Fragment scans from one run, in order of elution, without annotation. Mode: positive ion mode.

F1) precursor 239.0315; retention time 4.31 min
# intense (above 40% of base peak)
239.0334
# moderate (10-40%)
158.9960 170.9903 177.1146
# faint (below 10%)
161.0643

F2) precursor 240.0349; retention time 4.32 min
# intense (above 40% of base peak)
240.0332
# moderate (10-40%)
133.0847 189.0414 201.0424 223.0697

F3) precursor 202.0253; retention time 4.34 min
# intense (above 40% of base peak)
202.0236
# moderate (10-40%)
174.0312
# faint (below 10%)
118.0456 127.0740 128.9401 146.0383 165.9591 175.0406 177.9600 178.0254

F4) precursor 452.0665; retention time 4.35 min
# intense (above 40% of base peak)
217.0489 239.0314
# moderate (10-40%)
202.0258 218.0542 257.0405 263.0389 353.0496
# faint (below 10%)
201.0178 240.0341 254.0303

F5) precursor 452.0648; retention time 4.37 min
# intense (above 40% of base peak)
217.0495 239.0317
# moderate (10-40%)
202.0277
# faint (below 10%)
174.0323 203.0302 218.0550 237.1087 254.0310 257.0449 263.0472 353.0501

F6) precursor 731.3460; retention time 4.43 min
# intense (above 40% of base peak)
731.3547
# moderate (10-40%)
255.1594
# faint (below 10%)
151.0678 177.0529 207.0681 255.1198 299.0235 307.0941 318.0894 320.7652 330.0320 457.2230 485.0003 569.2816 578.9588 628.2740 676.8101 687.8706

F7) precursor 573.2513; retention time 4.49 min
# intense (above 40% of base peak)
573.2510
# faint (below 10%)
99.0432 139.0705 229.0293 229.0734 240.1518 275.1180 285.0894 303.0741 315.0970 326.1035 343.1331 465.0991 477.1965 501.2145 513.9251 531.2853 570.3021

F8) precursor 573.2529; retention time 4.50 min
# intense (above 40% of base peak)
573.2491
# faint (below 10%)
186.1337 221.9675 231.1006 255.0097 297.6908 343.1536 365.2009 368.0456 410.1343 417.1073 423.1327 455.8074 482.0592 532.6075 557.2879 570.2939 571.2048

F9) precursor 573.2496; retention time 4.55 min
# intense (above 40% of base peak)
573.2495
# moderate (10-40%)
99.0549 464.1997 521.0927
# faint (below 10%)
83.0865 106.0693 127.0052 184.9740 193.0632 327.2075 357.2361 375.0724 475.1451 515.2184 525.1914 537.2090 570.2992

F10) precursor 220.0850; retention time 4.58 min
# intense (above 40% of base peak)
220.0858
# moderate (10-40%)
81.0679 82.0720 109.0491 133.0299 142.0920 156.0725 169.0845 170.0869 188.0995 197.0650 202.1060 213.0754 214.0472
# faint (below 10%)
159.0542 173.0635 182.0241 200.0665

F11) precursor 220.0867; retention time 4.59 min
# intense (above 40% of base peak)
220.0864
# moderate (10-40%)
81.0693 106.0326 138.0439 141.0900 142.0940 147.0500 170.0887 171.0307 171.0872 186.0737 187.0869 188.0656 188.1038 192.0590 195.0695 215.0781
# faint (below 10%)
136.1170

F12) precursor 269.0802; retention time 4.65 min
# intense (above 40% of base peak)
201.0148 203.0353 269.0833
# moderate (10-40%)
157.0293 173.0217 174.0263 187.0786 199.0769 200.0694 215.1714
# faint (below 10%)
121.0996 149.0880 153.0726 157.0616 173.0430 200.0443 204.9901 223.0771

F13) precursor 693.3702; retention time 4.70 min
# intense (above 40% of base peak)
649.3792 693.3691
# moderate (10-40%)
119.0872 120.0556 145.0524 148.0986 246.1250 251.0794 510.1551 579.5575 584.0209 593.7170 607.3507 691.3289
# faint (below 10%)
281.7069 404.3890 411.3747 608.3734

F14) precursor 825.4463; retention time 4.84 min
# intense (above 40% of base peak)
781.4609 825.4431
# moderate (10-40%)
109.0911 114.0992 133.0865 237.0427 252.9932 285.0967 476.0337 553.0529 559.3955 605.3701 739.4288 781.3915 782.4613 782.8336 804.1125 821.4886

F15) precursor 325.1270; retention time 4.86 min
# intense (above 40% of base peak)
325.1257
# moderate (10-40%)
207.0766 211.0820 213.1989 227.0927 323.1813
# faint (below 10%)
91.0393 93.0706 145.0491 166.0402 175.0640 177.0155 206.0757 225.0121 229.0214 282.0990 303.1809 306.8685

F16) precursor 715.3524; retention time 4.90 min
# intense (above 40% of base peak)
715.3570
# moderate (10-40%)
347.1013 375.1080 603.2446
# faint (below 10%)
146.0346 232.0641 238.0906 305.1393 309.0754 317.9579 319.1065 371.1490 416.1917 479.1565 530.1324 561.3942 617.2953 677.2136

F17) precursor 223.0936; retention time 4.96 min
# intense (above 40% of base peak)
102.0990 137.0132 207.0313 223.0950
# moderate (10-40%)
134.0750 150.9641 152.0272 166.9751 167.0195 178.9764 183.0800 190.9643 191.0023 191.1359 196.0623 207.0040 209.0107 209.8059

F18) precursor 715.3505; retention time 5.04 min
# intense (above 40% of base peak)
715.3486
# moderate (10-40%)
336.0719 553.3105
# faint (below 10%)
192.9725 209.0406 227.0340 261.0287 284.1277 301.0886 317.9368 319.0714 339.0736 340.0073 347.2336 431.0426 502.6760 540.8954 573.2282

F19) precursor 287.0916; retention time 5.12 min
# intense (above 40% of base peak)
203.0353 287.0941
# moderate (10-40%)
85.0609 204.0411
# faint (below 10%)
131.0459 147.0432 151.0730 161.1305 172.9800 177.1292 183.1102 203.0113 227.1317 229.0767 229.0967 231.1245 236.0982 236.9631

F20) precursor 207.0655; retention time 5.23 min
# intense (above 40% of base peak)
207.0667
# moderate (10-40%)
83.0127 131.0273 192.0436
# faint (below 10%)
103.9552 116.9931 123.9636 133.0611 150.8630 154.9701 172.9452 184.9459 201.1000

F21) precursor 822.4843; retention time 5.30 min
# intense (above 40% of base peak)
125.0708 257.1471 284.1388 285.1451 313.1866 397.2218 596.3242 709.4097 795.4952
# moderate (10-40%)
261.0953 273.1866 292.1481 398.2252 486.1773 525.2559 556.1320 581.3635 641.0817

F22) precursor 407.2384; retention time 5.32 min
# intense (above 40% of base peak)
407.2434
# moderate (10-40%)
160.1180 243.0997 291.9323 389.1308
# faint (below 10%)
173.0183 334.1993 343.2261 350.1850 364.1334 367.1258

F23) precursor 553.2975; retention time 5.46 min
# intense (above 40% of base peak)
553.3007
# moderate (10-40%)
158.9977 355.0380 551.2905
# faint (below 10%)
97.0621 221.1438 249.0517 328.7749 359.1128 365.9810 367.0714 404.9498 424.1855 453.2126 456.9860 483.2439 519.3475 549.9964

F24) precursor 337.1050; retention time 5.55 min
# intense (above 40% of base peak)
337.1032
# moderate (10-40%)
304.1237 322.0034
# faint (below 10%)
95.0870 147.0417 179.0400 203.0065 204.0108 218.0483 219.0387 227.8343 243.0440 264.9567 274.1481 291.0308 293.0807 323.0519 324.8437

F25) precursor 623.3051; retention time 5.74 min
# intense (above 40% of base peak)
323.1466
# moderate (10-40%)
324.1495

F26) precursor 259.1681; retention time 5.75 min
# intense (above 40% of base peak)
259.1668
# moderate (10-40%)
106.0272 155.1090 172.9434 208.0107
# faint (below 10%)
192.0288 216.9980 225.0395

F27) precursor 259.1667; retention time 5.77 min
# intense (above 40% of base peak)
259.1667
# moderate (10-40%)
177.0100 209.1095
# faint (below 10%)
131.0889 135.0812 139.0061 163.0711 181.1220 183.0733 204.0458 204.8906 214.1531 221.1103 241.1387 243.1474 248.9612 250.0322 254.0377

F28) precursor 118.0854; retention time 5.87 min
# intense (above 40% of base peak)
118.0856
# moderate (10-40%)
117.0638 118.0616

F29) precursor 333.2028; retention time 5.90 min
# intense (above 40% of base peak)
333.2019
# moderate (10-40%)
233.2109
# faint (below 10%)
135.1334 147.0522 147.0764 149.0601 171.0280 177.0572 230.8805 244.0714 247.9029 258.8961 268.0376 275.1079 293.0489 308.0721 309.0027 323.1389

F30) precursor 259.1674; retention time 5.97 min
# intense (above 40% of base peak)
259.1653
# moderate (10-40%)
97.0652 147.0468 159.9716 209.1156 236.1189
# faint (below 10%)
109.1015 161.0513 169.1903 176.9838 180.0749 189.1223 213.0392 222.1028 223.0486 227.9564 252.9138 256.1110

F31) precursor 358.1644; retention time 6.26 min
# intense (above 40% of base peak)
358.1644
# moderate (10-40%)
156.0369 277.1379
# faint (below 10%)
81.0678 109.1004 131.0044 147.0280 149.0123 160.0023 177.0064 189.0028 191.0286 203.0193 228.0556 233.0436 237.0637 311.0662 317.1807

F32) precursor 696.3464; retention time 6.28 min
# intense (above 40% of base peak)
261.2212 353.2669 358.1623 537.3140 696.3465
# moderate (10-40%)
79.0520 149.0143 149.1344 163.0588 177.1619 201.0182 238.0671 262.2167 335.2548 354.2734 486.5388 615.3169 659.3585

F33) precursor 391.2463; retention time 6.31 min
# intense (above 40% of base peak)
391.2444
# moderate (10-40%)
351.2559 358.1694
# faint (below 10%)
154.0320 192.9617 212.0891 303.0776 305.0225 308.1566 319.1483 329.0293 331.2126 346.0339 357.0607 365.1432 370.1861 386.0768 389.2404

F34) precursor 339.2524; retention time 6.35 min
# intense (above 40% of base peak)
339.2496
# moderate (10-40%)
131.0842 337.1193
# faint (below 10%)
135.0784 189.1294 192.8756 223.0973 227.1408 259.9703 295.9753 314.9521

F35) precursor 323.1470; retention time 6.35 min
# intense (above 40% of base peak)
323.1440
# moderate (10-40%)
254.0185 255.0209
# faint (below 10%)
217.0572 238.9942 272.0160 284.9322 300.0491 305.0196 315.9228

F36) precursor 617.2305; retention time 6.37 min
# intense (above 40% of base peak)
617.2256
# moderate (10-40%)
149.0076 219.0083 233.0490 264.9722 282.9812 284.9742 300.9882 318.1800 336.2026 357.0966 375.0291 425.7622 430.2209 539.2126
# faint (below 10%)
185.0098 240.9707 357.0139

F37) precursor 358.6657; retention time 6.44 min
# intense (above 40% of base peak)
277.1396 358.6634
# moderate (10-40%)
131.0021 149.0124 156.0339 177.0128 187.0532 190.0279 191.0371 201.0078 227.0264 233.0350 269.1922 275.0498 293.0547 311.0686 315.0119 317.1853

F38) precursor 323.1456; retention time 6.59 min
# intense (above 40% of base peak)
323.1490
# moderate (10-40%)
283.0972
# faint (below 10%)
95.0856 129.9698 212.0731 249.0713 251.9053 263.1595 274.1292 280.2603 284.2991 298.0352

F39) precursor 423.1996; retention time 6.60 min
# intense (above 40% of base peak)
423.1995
# moderate (10-40%)
133.0892 282.0452 401.0143
# faint (below 10%)
123.0338 193.0671 204.0637 215.9991 242.0763 263.1312 264.9530 332.8709 365.0205 395.4529 420.2988

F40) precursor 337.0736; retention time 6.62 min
# intense (above 40% of base peak)
337.0736
# moderate (10-40%)
148.9918 163.1069 177.0585 217.1111 226.0590 227.0562 231.0835 236.9304 316.0356
# faint (below 10%)
190.8479 202.1083 252.9583 324.1439

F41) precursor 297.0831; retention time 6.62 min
# intense (above 40% of base peak)
225.0421 265.0207 266.9999 281.0475
# moderate (10-40%)
169.0344 191.1239 208.0450 209.0064 213.0017 232.0260 248.9827 250.9860 267.9956 268.9924 271.0985 279.1767 283.0363 284.0291

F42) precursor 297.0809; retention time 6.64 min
# intense (above 40% of base peak)
248.8851 254.0045 266.9980 268.0071 281.0492 283.0345 295.1447
# moderate (10-40%)
117.0184 137.0552 154.9364 178.9672 212.9983 214.0357 225.0460 257.2490 265.0166 277.2097 297.0804

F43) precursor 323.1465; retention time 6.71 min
# intense (above 40% of base peak)
323.1493
# moderate (10-40%)
209.0078
# faint (below 10%)
173.1337 205.0607 207.1043 226.9833

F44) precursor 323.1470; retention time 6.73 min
# intense (above 40% of base peak)
323.1497
# moderate (10-40%)
101.0551 111.0367
# faint (below 10%)
159.1149 171.0359 197.9871 242.9409 275.1943 285.9750 291.0048 321.0805

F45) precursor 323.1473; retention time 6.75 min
# intense (above 40% of base peak)
323.1484
# moderate (10-40%)
245.1544
# faint (below 10%)
80.9459 153.9594 155.0491 163.0783 188.9179 203.2053 219.9683 239.9557 250.9404 251.8049 257.0860 261.0995 267.0088 282.0720 299.0686 315.0565

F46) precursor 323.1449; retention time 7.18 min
# intense (above 40% of base peak)
323.1462
# faint (below 10%)
173.1352 198.1348 224.9876 225.0315 226.0921 232.0018 234.8734 242.0171 247.0639 253.0504 262.9196 263.0327 269.9452 271.9320 282.3360 302.3235 315.1932

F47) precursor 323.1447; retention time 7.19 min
# intense (above 40% of base peak)
323.1475
# moderate (10-40%)
115.0495 163.0884 277.0217
# faint (below 10%)
147.1129 153.0675 223.0743 263.1898

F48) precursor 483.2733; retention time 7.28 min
# intense (above 40% of base peak)
311.2580
# moderate (10-40%)
83.0857 155.0112 313.2712
# faint (below 10%)
117.9973 149.1292 177.0079 185.1347 209.0941 211.0522 248.0587 300.8680 307.1667 309.3045 310.0886 352.8265 433.9160 447.2152

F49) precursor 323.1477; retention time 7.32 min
# intense (above 40% of base peak)
323.1482
# moderate (10-40%)
128.9956 177.0538 225.9028 226.8869 248.9004 274.0089 285.1154 306.2427
# faint (below 10%)
76.9716 133.9810 145.1007 243.0919 244.0379 299.9048 304.9628 312.9142 314.1171

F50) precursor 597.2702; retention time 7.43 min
# intense (above 40% of base peak)
597.2772
# moderate (10-40%)
226.1217 237.1136 253.1375 319.1278 402.1889 492.5399 505.2303 510.8757 523.2324 524.2299 541.2869 569.2747 570.2775 571.2842 574.7210 594.5163
# faint (below 10%)
379.1205

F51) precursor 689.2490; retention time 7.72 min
# intense (above 40% of base peak)
643.2003 644.2027
# moderate (10-40%)
147.0431 419.1798 483.1658 508.2021 527.1414 528.1862 539.2073 557.1890 558.1412 558.2070 585.1791 615.2048 640.2469 645.2018 686.2747 689.2494

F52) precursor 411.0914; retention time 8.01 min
# intense (above 40% of base peak)
142.9636 207.9423 225.0641 367.8589 409.0638

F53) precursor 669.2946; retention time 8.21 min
# intense (above 40% of base peak)
563.2233 669.2902
# moderate (10-40%)
591.2271 637.2620
# faint (below 10%)
253.1366 281.1033 419.1716 438.1833 445.1653 449.1957 462.1836 480.2474 545.2347 550.2125 564.2314 623.2438 624.2532 638.2689

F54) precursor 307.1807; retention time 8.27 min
# intense (above 40% of base peak)
161.1336 307.1827
# moderate (10-40%)
147.0510
# faint (below 10%)
116.0638 146.1127 147.9769 162.1408 177.0085 181.9875 202.0038 203.9972 204.0889 258.1768 287.9233 302.0937 302.2088 305.1684 305.2440

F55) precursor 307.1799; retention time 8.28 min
# intense (above 40% of base peak)
161.1296 307.1826
# moderate (10-40%)
162.1349 252.1716
# faint (below 10%)
118.9945 137.0073 140.0032 147.0524 163.1344 172.9930 189.1255 220.9072 237.1015 259.2504 265.9029 267.1264 288.8976 295.2895

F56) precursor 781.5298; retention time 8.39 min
# intense (above 40% of base peak)
781.5312
# faint (below 10%)
89.0556 128.9517 209.1174 310.1431 311.1000 359.2766 373.1531 406.2406 462.9689 502.1778 609.2625 622.1836 626.7561 665.2812 746.8789 778.0293 778.5873

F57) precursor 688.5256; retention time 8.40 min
# intense (above 40% of base peak)
688.5244
# moderate (10-40%)
85.0986 89.0561 97.9847 133.0858 161.1139 199.0923 213.2162 301.2335 331.1794 430.1822 479.1027 482.1777 489.9651 511.2652 557.1614 587.3016 671.5077

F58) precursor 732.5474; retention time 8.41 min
# intense (above 40% of base peak)
133.0801 177.1216 181.0848 210.9218 233.0013 235.0624 307.1198 355.0205 402.3913 406.1653 419.2139 477.1699 479.9080 525.9937 600.1481 637.2546 677.3526 715.5140

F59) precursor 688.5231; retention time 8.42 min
# intense (above 40% of base peak)
688.5222
# moderate (10-40%)
85.0996 118.0696 133.0856 177.0525 177.1091 216.9820 257.2440 302.7292 402.1650 403.9387 523.2699 568.6671 605.2103 607.2108 659.8098 671.5226 681.2443

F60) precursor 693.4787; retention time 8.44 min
# intense (above 40% of base peak)
693.4734
# moderate (10-40%)
459.8209
# faint (below 10%)
137.0578 323.1593 341.1601 375.8582 394.2356 431.1527 478.6794 494.5567 555.0631 557.7610 574.3687 592.2970 594.2228 604.8365 636.8968 668.0458

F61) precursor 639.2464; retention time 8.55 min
# intense (above 40% of base peak)
639.2431
# moderate (10-40%)
277.1969 435.2440 456.2316 461.1716 465.2205 474.2005 479.2075 480.2143 508.2481 518.2350 535.2341 537.2707 552.2448 553.2365 561.2091 579.2366 579.4635

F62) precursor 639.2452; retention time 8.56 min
# intense (above 40% of base peak)
639.2454
# moderate (10-40%)
421.2112 465.1909 533.6522
# faint (below 10%)
177.0554 434.2043 443.1120 449.2585 474.6678 477.2285 479.1706 479.2155 552.2397 580.2328 593.2517 595.9307 596.2549 608.9725

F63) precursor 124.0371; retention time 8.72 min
# intense (above 40% of base peak)
82.9274 116.9732 124.0367

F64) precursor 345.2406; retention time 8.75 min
# intense (above 40% of base peak)
345.2424
# moderate (10-40%)
183.0385
# faint (below 10%)
80.9531 170.9952 177.0461 178.0293 200.0031 207.0995 228.0857 237.9936 250.9086 261.1235 268.9344 289.2005 306.3325 321.2252 329.2025 343.2213

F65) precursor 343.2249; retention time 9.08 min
# intense (above 40% of base peak)
343.2255
# moderate (10-40%)
145.0333 172.0228 233.1104
# faint (below 10%)
109.1043 165.0530 177.1084 240.1572 246.9824 263.1165 303.1878 309.2070 321.1927 325.2532 332.4069 337.1209 340.1433 340.9371

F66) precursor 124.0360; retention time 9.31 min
# intense (above 40% of base peak)
124.0864
# moderate (10-40%)
123.9626 124.0363
# faint (below 10%)
123.0928

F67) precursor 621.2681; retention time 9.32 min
# intense (above 40% of base peak)
621.2686
# faint (below 10%)
403.1478 405.1996 433.2058 445.2006 446.2129 447.2167 461.1898 475.2164 476.2137 487.2141 519.2252 521.2538 547.2360 548.2307 549.2501 575.2231 593.2776

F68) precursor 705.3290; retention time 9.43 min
# intense (above 40% of base peak)
608.2601 609.2674
# moderate (10-40%)
147.0406 251.0790 303.2189 431.1877 449.2043 475.2279 478.2274 490.2594 506.1939 522.2357 535.2276 538.2640 549.2474 591.2638 610.1893 610.2769

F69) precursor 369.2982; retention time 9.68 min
# intense (above 40% of base peak)
369.2985
# moderate (10-40%)
237.1146
# faint (below 10%)
81.0648 167.0336 225.0416 225.2212 269.1010 324.3006 326.8229 354.8543

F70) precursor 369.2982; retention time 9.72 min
# intense (above 40% of base peak)
369.2954
# moderate (10-40%)
131.0931
# faint (below 10%)
192.9802 308.2540 328.9284 367.2609

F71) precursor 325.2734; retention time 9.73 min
# intense (above 40% of base peak)
325.2697
# moderate (10-40%)
323.1414
# faint (below 10%)
262.8855 277.1393 307.2224

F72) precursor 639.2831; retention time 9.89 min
# intense (above 40% of base peak)
639.2796
# moderate (10-40%)
451.2153 465.2352 538.2607 565.2492
# faint (below 10%)
235.1243 276.8412 311.1342 360.1424 392.2223 420.2202 453.2187 492.1856 493.2759 503.2350 504.2526 567.2274 636.0945

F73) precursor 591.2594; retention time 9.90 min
# intense (above 40% of base peak)
591.2605
# moderate (10-40%)
531.2355
# faint (below 10%)
399.1601 405.1791 425.1853 443.2159 444.1837 444.2291 445.2351 459.2509 460.2186 473.2343 487.2564 517.2139 519.3902 532.2474 532.2811 575.2664

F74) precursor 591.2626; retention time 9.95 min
# intense (above 40% of base peak)
591.2612
# moderate (10-40%)
431.1797 461.2298 473.2305 487.2470 533.2539 589.2460
# faint (below 10%)
267.8657 282.9902 403.1790 420.2321 435.2451 445.1975 446.2068 460.2169 462.2167 491.2452 503.2452

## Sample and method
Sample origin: Citrus medica
MS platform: maXis 4G
Strain: Citron
Material: leaf
Extract: ethanol
Project: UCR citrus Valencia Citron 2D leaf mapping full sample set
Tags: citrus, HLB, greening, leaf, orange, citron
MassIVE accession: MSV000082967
